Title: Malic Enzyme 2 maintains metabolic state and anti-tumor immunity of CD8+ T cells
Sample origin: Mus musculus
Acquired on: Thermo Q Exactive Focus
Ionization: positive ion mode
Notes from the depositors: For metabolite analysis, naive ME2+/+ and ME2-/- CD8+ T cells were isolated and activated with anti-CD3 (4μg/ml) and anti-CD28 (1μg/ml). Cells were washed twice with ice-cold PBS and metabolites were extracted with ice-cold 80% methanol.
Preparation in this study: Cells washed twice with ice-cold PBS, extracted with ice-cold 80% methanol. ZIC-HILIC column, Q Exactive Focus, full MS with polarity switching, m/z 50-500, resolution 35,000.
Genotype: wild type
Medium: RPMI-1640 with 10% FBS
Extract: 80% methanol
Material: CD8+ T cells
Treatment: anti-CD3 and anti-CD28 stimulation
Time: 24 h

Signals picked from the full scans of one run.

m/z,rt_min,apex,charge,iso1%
421.958,14.02,7.8e5,-,-
192.998,14.02,6.4e5,-,-
177.007,14.02,3.6e5,-,-
231.029,14.02,3.2e5,-,-
111.092,14.02,1.8e5,-,-
385.006,14.02,1.8e5,-,-
297.991,14.02,1.7e5,-,-
236.945,14.02,1.5e5,-,-
129.102,14.02,1.5e5,-,-
100.076,14.02,1.3e5,-,-
139.998,14.02,1.2e5,-,-
287.222,14.02,1.1e5,-,-
268.984,14.02,1.1e5,-,-
116.034,14.04,2.0e6,-,-
208.972,14.04,1.1e6,-,-
178.008,14.04,4.1e5,-,-
379.966,14.04,3.0e5,-,-
363.992,14.04,2.4e5,-,-
349.002,14.04,2.4e5,-,-
70.029,14.04,2.0e5,-,-
253.995,14.04,1.9e5,-,-
210.970,14.04,1.6e5,-,-
304.248,14.04,1.1e5,-,-
199.180,14.04,1.1e5,-,-
193.982,14.07,2.2e6,-,-
160.133,14.07,1.2e6,-,-
380.950,14.07,1.1e6,-,-
147.121,14.07,1.0e6,-,-
74.024,14.07,9.1e5,-,-
402.931,14.07,7.7e5,-,-
232.013,14.07,6.7e5,-,-
364.976,14.07,6.6e5,-,-
213.018,14.07,6.5e5,-,-
305.029,14.07,3.8e5,-,-
342.985,14.07,3.5e5,-,-
386.958,14.07,3.5e5,-,-
265.914,14.07,3.3e5,-,-
215.964,14.07,3.3e5,-,-
420.903,14.07,2.9e5,-,-
271.931,14.07,2.8e5,-,-
